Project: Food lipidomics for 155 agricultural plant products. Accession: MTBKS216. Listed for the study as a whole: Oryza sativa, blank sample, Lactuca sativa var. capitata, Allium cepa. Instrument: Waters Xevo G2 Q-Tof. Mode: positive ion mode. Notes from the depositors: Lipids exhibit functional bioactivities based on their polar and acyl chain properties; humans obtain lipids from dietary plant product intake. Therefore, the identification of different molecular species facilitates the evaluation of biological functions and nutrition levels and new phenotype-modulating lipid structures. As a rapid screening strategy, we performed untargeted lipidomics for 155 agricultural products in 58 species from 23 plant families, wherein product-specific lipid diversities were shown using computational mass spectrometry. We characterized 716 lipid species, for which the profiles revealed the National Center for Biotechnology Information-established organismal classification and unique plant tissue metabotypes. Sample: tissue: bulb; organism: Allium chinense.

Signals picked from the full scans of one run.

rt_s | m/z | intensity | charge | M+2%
476 | 419.315 | 2.9e2 | - | -
477 | 954.812 | 7.3e2 | - | -
477 | 795.734 | 6.1e2 | 1 | -
477 | 155.115 | 4.4e2 | - | -
477 | 151.124 | 3.5e2 | - | -
478 | 953.791 | 9.0e2 | - | -
478 | 897.575 | 8.5e2 | - | -
478 | 690.506 | 8.4e2 | - | -
478 | 998.840 | 7.7e2 | - | -
478 | 985.646 | 6.9e2 | - | -
478 | 975.810 | 6.8e2 | - | -
478 | 953.836 | 4.5e2 | - | -
480 | 980.821 | 6.0e2 | 1 | -
480 | 927.799 | 3.9e2 | - | -
481 | 999.830 | 5.2e2 | - | -
481 | 808.735 | 4.9e2 | - | -
481 | 199.169 | 4.5e2 | - | -
481 | 861.750 | 4.2e2 | - | -
482 | 860.786 | 6.2e2 | - | -
482 | 950.799 | 4.4e2 | - | -
483 | 1170.343 | 8.4e2 | 1 | -
483 | 139.125 | 4.8e2 | - | -
483 | 716.512 | 7.1e2 | - | -
484 | 1135.285 | 5.0e2 | - | -
484 | 658.617 | 5.0e2 | - | -
484 | 824.751 | 4.4e2 | - | -
484 | 782.571 | 3.6e2 | - | -
485 | 147.934 | 8.5e2 | - | -
485 | 890.746 | 5.9e2 | - | -
485 | 795.717 | 5.7e2 | - | -
485 | 1172.330 | 5.5e2 | - | -
485 | 955.819 | 4.0e2 | - | -
485 | 183.148 | 3.9e2 | - | -
485 | 928.822 | 3.6e2 | - | -
485 | 279.155 | 3.5e2 | - | -
485 | 207.159 | 2.8e2 | - | -
485 | 301.218 | 6.4e2 | - | -
485 | 1169.342 | 6.2e2 | - | -
485 | 409.384 | 3.4e2 | - | -
486 | 889.721 | 6.6e2 | - | -
486 | 392.288 | 4.4e2 | - | -
486 | 796.752 | 3.2e2 | - | -
486 | 872.571 | 3.2e2 | - | -
486 | 190.960 | 7.7e2 | - | -
486 | 207.163 | 2.9e2 | - | -
487 | 228.197 | 5.8e2 | - | -
487 | 911.809 | 5.1e2 | - | -
487 | 850.772 | 3.5e2 | - | -
487 | 889.764 | 3.2e2 | - | -
487 | 714.488 | 8.3e2 | - | -
487 | 171.153 | 5.2e2 | - | -
487 | 937.804 | 6.5e2 | - | -
487 | 167.036 | 4.3e2 | - | -
487 | 871.553 | 3.7e2 | - | -
487 | 951.839 | 3.4e2 | - | -
487 | 450.359 | 3.2e2 | - | -
487 | 913.818 | 3.1e2 | - | -
487 | 796.730 | 7.8e2 | - | -
487 | 1133.319 | 4.0e2 | - | -
487 | 862.776 | 4.0e2 | - | -
487 | 279.158 | 3.7e2 | - | -
487 | 209.083 | 2.8e2 | - | -
488 | 849.764 | 6.1e2 | - | -
488 | 114.095 | 3.8e2 | - | -
488 | 851.707 | 3.0e2 | - | -
488 | 821.756 | 5.4e2 | 1 | -
488 | 758.568 | 4.7e2 | - | -
488 | 940.789 | 4.2e2 | - | -
488 | 952.832 | 3.8e2 | - | -
488 | 964.830 | 3.0e2 | - | -
488 | 155.118 | 4.5e2 | - | -
488 | 1000.833 | 4.3e2 | - | -
488 | 772.527 | 3.4e2 | - | -
488 | 1069.349 | 7.8e2 | 1 | -
488 | 709.670 | 6.3e2 | - | -
488 | 849.734 | 3.5e2 | - | -
489 | 821.726 | 1.0e3 | - | -
489 | 724.676 | 3.5e2 | - | -
489 | 118.089 | 3.5e2 | - | -
489 | 810.740 | 5.7e2 | - | -
489 | 690.501 | 9.5e2 | - | -
489 | 888.799 | 6.8e2 | - | -
489 | 409.387 | 6.4e2 | - | -
489 | 850.763 | 3.6e2 | - | -
489 | 887.771 | 8.7e2 | - | -
489 | 183.152 | 6.6e2 | - | -
489 | 768.717 | 5.3e2 | - | -
489 | 111.085 | 4.4e2 | - | -
489 | 710.664 | 4.3e2 | - | -
489 | 926.764 | 3.1e2 | - | -
490 | 896.779 | 9.0e2 | - | -
490 | 1069.330 | 5.5e2 | - | -
490 | 171.150 | 5.3e2 | - | -
490 | 780.698 | 2.9e2 | - | -
490 | 125.107 | 9.9e2 | - | -
490 | 199.168 | 4.5e2 | - | -
490 | 794.717 | 3.7e2 | - | -
490 | 912.771 | 3.3e2 | - | -
491 | 125.104 | 7.6e2 | - | -
491 | 773.512 | 5.1e2 | - | -
491 | 771.520 | 3.3e2 | - | -
491 | 707.643 | 3.0e2 | - | -
491 | 799.526 | 3.3e2 | - | -
491 | 953.817 | 2.9e2 | - | -
492 | 706.649 | 8.8e2 | - | -
492 | 207.158 | 4.8e2 | - | -
492 | 716.536 | 3.3e2 | - | -
493 | 961.819 | 7.1e2 | - | -
493 | 391.273 | 6.1e2 | - | -
493 | 958.844 | 4.5e2 | - | -
493 | 710.678 | 3.1e2 | - | -
494 | 917.816 | 8.3e2 | - | -
494 | 862.751 | 3.7e2 | - | -
494 | 975.848 | 3.1e2 | - | -
495 | 946.809 | 8.7e2 | 1 | -
495 | 129.105 | 5.1e2 | - | -
495 | 716.522 | 4.8e2 | - | -
495 | 114.092 | 3.4e2 | - | -
495 | 167.037 | 3.3e2 | - | -
496 | 956.805 | 6.4e2 | - | -
496 | 836.762 | 6.1e2 | - | -
496 | 982.842 | 3.2e2 | - | -
497 | 714.515 | 5.8e2 | - | -
497 | 987.831 | 4.7e2 | - | -
497 | 836.749 | 4.4e2 | - | -
497 | 427.384 | 4.3e2 | - | -
497 | 151.127 | 4.2e2 | - | -
497 | 125.112 | 3.4e2 | - | -
497 | 978.822 | 3.1e2 | - | -
498 | 1029.889 | 9.2e2 | - | -
500 | 955.847 | 4.4e2 | - | -
500 | 955.825 | 7.6e2 | - | -
500 | 904.772 | 5.7e2 | - | -
500 | 837.759 | 4.4e2 | - | -
501 | 838.770 | 5.6e2 | - | -
501 | 1000.874 | 3.7e2 | - | -
501 | 672.626 | 3.3e2 | - | -
501 | 846.754 | 3.0e2 | - | -
502 | 930.776 | 6.4e2 | - | -
502 | 301.228 | 4.2e2 | - | -
502 | 1040.877 | 4.1e2 | 1 | 29
503 | 952.832 | 6.2e2 | - | -
503 | 129.105 | 5.6e2 | - | -
503 | 824.778 | 5.0e2 | - | -
503 | 171.134 | 5.0e2 | - | -
503 | 151.124 | 4.1e2 | - | -
504 | 929.763 | 4.7e2 | - | -
504 | 241.206 | 3.9e2 | - | -
504 | 860.786 | 8.6e2 | - | -
504 | 967.843 | 6.7e2 | - | -
504 | 450.354 | 4.2e2 | - | -
504 | 812.764 | 3.8e2 | - | -
504 | 183.147 | 3.7e2 | - | -
504 | 188.959 | 9.1e2 | - | -
504 | 190.962 | 6.0e2 | - | -
504 | 1244.382 | 5.1e2 | - | -
504 | 872.763 | 4.5e2 | - | -
504 | 862.803 | 3.2e2 | - | -
505 | 929.747 | 5.3e2 | - | -
505 | 714.478 | 4.8e2 | - | -
505 | 782.578 | 3.9e2 | - | -
505 | 836.768 | 3.9e2 | - | -
505 | 279.159 | 3.8e2 | - | -
505 | 851.772 | 3.8e2 | - | -
505 | 938.813 | 3.7e2 | - | -
505 | 199.172 | 3.4e2 | - | -
505 | 892.722 | 3.0e2 | - | -
505 | 860.738 | 2.9e2 | - | -
505 | 427.376 | 7.5e2 | - | -
505 | 839.777 | 5.6e2 | - | -
505 | 972.842 | 3.0e2 | - | -
505 | 139.122 | 3.8e2 | - | -
505 | 955.824 | 7.2e2 | - | -
505 | 941.810 | 5.4e2 | - | -
505 | 954.828 | 5.2e2 | - | -
506 | 190.957 | 7.3e2 | - | -
506 | 900.812 | 4.7e2 | - | -
506 | 156.140 | 4.6e2 | - | -
506 | 167.032 | 3.4e2 | - | -
506 | 219.173 | 3.2e2 | - | -
506 | 1002.867 | 4.7e2 | 1 | -
506 | 207.163 | 4.3e2 | - | -
506 | 915.796 | 3.9e2 | - | -
506 | 1209.314 | 3.1e2 | - | -
506 | 891.727 | 7.5e2 | - | -
506 | 850.775 | 7.1e2 | - | -
506 | 861.776 | 5.5e2 | - | -
506 | 1243.369 | 5.5e2 | - | -
506 | 874.765 | 4.7e2 | - | -
506 | 929.834 | 8.3e2 | - | -
506 | 167.038 | 3.8e2 | - | -
506 | 171.152 | 3.6e2 | - | -
506 | 118.087 | 3.4e2 | - | -
506 | 125.111 | 3.2e2 | - | -
507 | 878.808 | 2.9e2 | - | -
507 | 899.799 | 4.6e2 | - | -
507 | 852.803 | 4.5e2 | - | -
507 | 139.124 | 2.9e2 | - | -
507 | 1245.374 | 8.9e2 | 1 | -
507 | 1208.333 | 6.5e2 | - | -
507 | 128.108 | 4.9e2 | - | -
507 | 155.119 | 3.9e2 | - | -
507 | 940.838 | 6.5e2 | - | -
507 | 782.567 | 3.0e2 | - | -
508 | 714.493 | 6.3e2 | - | -
508 | 758.575 | 3.0e2 | - | -
509 | 811.742 | 8.1e2 | - | -
509 | 904.812 | 7.5e2 | - | -
509 | 690.497 | 5.6e2 | - | -
509 | 864.790 | 4.7e2 | - | -
509 | 852.766 | 4.5e2 | - | -
509 | 392.285 | 3.7e2 | - | -
510 | 918.788 | 6.7e2 | - | -
510 | 1143.365 | 3.6e2 | - | -
510 | 964.877 | 7.3e2 | - | -
510 | 919.821 | 6.9e2 | - | -
510 | 905.850 | 4.3e2 | - | -
510 | 673.483 | 3.9e2 | - | -
510 | 139.121 | 3.3e2 | - | -
511 | 190.959 | 7.4e2 | - | -
511 | 965.848 | 4.5e2 | - | -
511 | 575.500 | 2.9e2 | - | -
512 | 991.892 | 8.4e2 | - | -
512 | 903.827 | 7.8e2 | - | -
512 | 898.771 | 4.3e2 | - | -
512 | 869.660 | 3.7e2 | - | -
513 | 895.710 | 6.6e2 | - | -
513 | 1004.884 | 6.1e2 | - | -
513 | 962.823 | 3.1e2 | - | -
513 | 881.759 | 8.3e2 | - | -
513 | 863.777 | 4.6e2 | - | -
513 | 895.733 | 4.4e2 | - | -
513 | 716.517 | 3.4e2 | - | -
513 | 871.572 | 3.0e2 | 1 | -
514 | 888.798 | 9.9e2 | - | -
514 | 427.377 | 5.1e2 | - | -
515 | 944.811 | 9.2e2 | - | -
515 | 946.826 | 5.6e2 | - | -
515 | 1030.873 | 4.4e2 | - | -
515 | 114.092 | 3.8e2 | - | -
515 | 948.820 | 3.4e2 | - | -
515 | 1191.079 | 2.9e2 | - | -
515 | 930.831 | 5.4e2 | - | -
515 | 1005.874 | 5.3e2 | - | -
515 | 988.826 | 4.0e2 | - | -
515 | 878.788 | 3.5e2 | - | -
515 | 207.158 | 3.4e2 | - | -
515 | 796.751 | 3.1e2 | - | -
516 | 956.826 | 6.8e2 | 1 | -
516 | 129.103 | 5.5e2 | - | -
516 | 190.963 | 5.2e2 | - | -
517 | 837.771 | 7.1e2 | - | -
517 | 708.674 | 4.9e2 | - | -
517 | 1031.869 | 4.1e2 | - | -
517 | 111.096 | 3.7e2 | - | -
517 | 171.144 | 3.6e2 | - | -
517 | 838.759 | 3.4e2 | - | -
518 | 975.832 | 2.8e2 | - | -
518 | 921.724 | 6.9e2 | 1 | -
518 | 864.789 | 4.8e2 | - | -
518 | 852.781 | 4.5e2 | - | -
518 | 957.854 | 3.9e2 | - | -
518 | 301.212 | 3.0e2 | - | -
519 | 156.137 | 5.8e2 | - | -
519 | 871.562 | 5.5e2 | - | -
519 | 945.835 | 4.0e2 | - | -
519 | 922.747 | 3.7e2 | - | -
519 | 151.119 | 3.7e2 | - | -
519 | 409.377 | 5.7e2 | - | -
519 | 338.340 | 3.9e2 | - | -
519 | 930.806 | 3.6e2 | - | -
519 | 974.835 | 3.4e2 | - | -
519 | 690.494 | 3.1e2 | - | -
519 | 691.505 | 2.8e2 | - | -
520 | 392.289 | 4.5e2 | - | -
520 | 930.846 | 4.1e2 | - | -
520 | 850.797 | 3.3e2 | - | -
521 | 863.787 | 9.0e2 | - | -
521 | 129.099 | 8.4e2 | - | -
521 | 810.765 | 5.8e2 | - | -
522 | 139.123 | 5.0e2 | - | -
522 | 932.774 | 5.0e2 | - | -
522 | 171.154 | 3.0e2 | - | -
522 | 1017.892 | 4.4e2 | - | -
522 | 903.780 | 4.2e2 | - | -
522 | 128.106 | 4.0e2 | - | -
522 | 867.771 | 3.1e2 | - | -
522 | 904.800 | 3.1e2 | - | -
523 | 865.771 | 4.2e2 | - | -
523 | 889.804 | 8.1e2 | - | -
523 | 207.160 | 4.8e2 | - | -
523 | 1043.888 | 4.5e2 | - | -
523 | 1056.916 | 4.1e2 | - | -
523 | 851.804 | 4.0e2 | - | -
523 | 866.805 | 3.5e2 | - | -
523 | 198.162 | 3.3e2 | - | -
523 | 171.149 | 5.1e2 | - | -
523 | 852.798 | 4.9e2 | - | -
523 | 251.187 | 3.4e2 | - | -
524 | 930.833 | 6.3e2 | - | -
524 | 822.743 | 3.8e2 | - | -
524 | 996.862 | 3.3e2 | - | -
524 | 947.752 | 2.8e2 | 1 | -
524 | 998.943 | 7.8e2 | - | -
524 | 954.849 | 7.6e2 | 1 | -
524 | 941.783 | 7.4e2 | - | -
524 | 998.985 | 7.2e2 | - | -
524 | 871.578 | 4.9e2 | - | -
524 | 968.872 | 9.3e2 | 1 | -
524 | 906.749 | 4.7e2 | - | -
524 | 810.733 | 4.4e2 | - | -
524 | 301.218 | 3.8e2 | - | -
524 | 142.122 | 4.4e2 | - | -
525 | 872.573 | 5.1e2 | - | -
525 | 128.109 | 3.8e2 | - | -
525 | 392.290 | 4.0e2 | - | -
525 | 1016.895 | 3.7e2 | - | -
525 | 955.842 | 5.2e2 | - | -
525 | 760.580 | 3.2e2 | - | -
526 | 826.790 | 4.0e2 | - | -
526 | 190.956 | 7.6e2 | - | -
526 | 838.792 | 3.3e2 | - | -
526 | 1280.330 | 6.6e2 | - | -
526 | 338.341 | 5.6e2 | - | -
526 | 929.814 | 3.4e2 | - | -
527 | 147.935 | 8.2e2 | - | -
527 | 809.744 | 4.7e2 | - | -
527 | 128.106 | 4.6e2 | - | -
527 | 427.385 | 4.2e2 | - | -
527 | 853.809 | 3.6e2 | - | -
527 | 147.926 | 7.2e2 | - | -
527 | 865.796 | 6.5e2 | - | -
527 | 953.851 | 7.9e2 | - | -
527 | 898.793 | 3.2e2 | - | -
527 | 1281.354 | 7.5e2 | 1 | -
527 | 891.803 | 5.0e2 | - | -
527 | 279.164 | 5.0e2 | - | -
528 | 955.866 | 5.6e2 | - | -
528 | 1000.988 | 4.7e2 | - | -
528 | 871.584 | 4.4e2 | - | -
528 | 867.795 | 3.8e2 | - | -
528 | 714.508 | 5.8e2 | - | -
528 | 954.843 | 4.8e2 | - | -
528 | 952.808 | 4.7e2 | - | -
528 | 893.847 | 4.1e2 | - | -
528 | 1317.380 | 4.3e2 | 1 | -
528 | 142.123 | 3.0e2 | - | -
529 | 914.819 | 8.6e2 | 1 | -
529 | 863.769 | 4.1e2 | - | -
529 | 1281.304 | 3.9e2 | - | -
529 | 1319.370 | 4.7e2 | 1 | -
529 | 156.134 | 4.2e2 | - | -
529 | 1282.330 | 3.6e2 | - | -
529 | 837.769 | 3.2e2 | - | -
529 | 893.812 | 5.8e2 | - | -
529 | 1000.942 | 3.4e2 | - | -
529 | 969.890 | 2.9e2 | - | -
530 | 864.806 | 4.6e2 | - | -
530 | 167.034 | 4.1e2 | - | -
530 | 796.736 | 3.0e2 | - | -
530 | 171.148 | 4.2e2 | - | -
530 | 966.867 | 3.5e2 | - | -
531 | 942.845 | 4.2e2 | - | -
531 | 968.856 | 3.4e2 | - | -
531 | 114.087 | 3.1e2 | - | -
531 | 1276.320 | 6.5e2 | - | -
531 | 927.797 | 4.7e2 | - | -
531 | 920.824 | 4.5e2 | - | -
531 | 894.833 | 3.0e2 | - | -
531 | 893.844 | 5.8e2 | - | -
531 | 279.154 | 3.7e2 | - | -
531 | 993.880 | 3.3e2 | - | -
531 | 966.885 | 3.3e2 | - | -
531 | 129.107 | 3.2e2 | - | -
531 | 956.849 | 5.5e2 | - | -
531 | 714.496 | 4.1e2 | - | -
531 | 279.159 | 4.1e2 | - | -
531 | 953.855 | 3.2e2 | 1 | -
532 | 190.959 | 9.6e2 | - | -
532 | 879.805 | 6.6e2 | - | -
532 | 915.803 | 5.4e2 | - | -
532 | 139.122 | 3.1e2 | - | -
532 | 852.796 | 8.2e2 | - | -
532 | 825.776 | 6.0e2 | - | -
532 | 199.175 | 4.5e2 | - | -
532 | 855.745 | 4.3e2 | - | -
532 | 1040.977 | 3.3e2 | - | -
532 | 1279.318 | 5.4e2 | 1 | -
532 | 301.221 | 5.2e2 | - | -
532 | 207.160 | 4.2e2 | - | -
532 | 1318.367 | 7.8e2 | - | -
532 | 114.091 | 7.6e2 | - | -
532 | 427.375 | 5.4e2 | - | -
532 | 1216.409 | 4.0e2 | - | -
532 | 872.555 | 3.2e2 | - | -
533 | 810.747 | 5.0e2 | - | -
533 | 1219.377 | 3.7e2 | - | -
533 | 151.121 | 3.0e2 | - | -
533 | 838.771 | 7.9e2 | - | -
533 | 714.521 | 4.0e2 | - | -
